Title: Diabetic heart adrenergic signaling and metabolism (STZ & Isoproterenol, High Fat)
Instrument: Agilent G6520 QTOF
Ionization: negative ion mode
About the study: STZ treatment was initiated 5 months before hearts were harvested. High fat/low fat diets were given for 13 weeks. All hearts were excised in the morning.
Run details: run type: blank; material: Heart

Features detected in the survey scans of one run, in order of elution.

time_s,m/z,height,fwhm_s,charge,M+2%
548,176.047,1.3e3,12,-,-
548,156.951,6.4e2,23,-,-
548,599.239,5.3e2,16,-,-
549,271.103,7.9e2,32,-,-
549,599.231,5.6e2,33,-,-
549,193.053,5.2e2,7,-,-
550,158.083,1.1e3,9,-,-
550,208.070,7.0e2,18,-,-
550,637.207,6.7e2,58,-,-
550,392.290,6.5e2,23,-,-
550,176.983,1.1e3,12,-,-
550,180.991,6.7e2,12,-,-
550,981.285,6.6e2,11,-,-
550,160.843,5.5e2,45,-,-
551,360.243,5.4e2,13,-,-
552,238.885,7.2e2,15,-,-
552,249.038,5.3e2,11,-,-
553,613.898,6.6e2,26,-,-
555,198.953,7.2e2,8,-,-
555,325.033,6.2e2,15,-,-
555,430.975,5.4e2,23,-,-
556,146.028,7.7e2,55,-,-
556,360.240,6.6e2,15,-,-
556,230.987,6.6e2,56,-,-
557,275.109,8.0e2,15,-,-
557,227.201,5.2e2,22,-,-
558,256.235,7.0e2,15,-,-
560,136.936,9.4e2,29,-,-
560,330.976,7.1e2,9,-,-
560,444.137,5.6e2,24,-,-
561,140.934,5.2e2,15,-,-
562,247.047,1.1e3,14,-,-
562,304.859,9.5e2,10,-,-
562,289.061,9.2e2,22,-,-
562,98.952,7.8e2,40,-,-
562,174.058,5.2e2,20,-,-
563,138.943,6.7e2,18,-,-
563,248.892,6.2e2,25,-,-
563,164.980,5.3e2,12,-,-
564,380.974,6.2e2,52,-,-
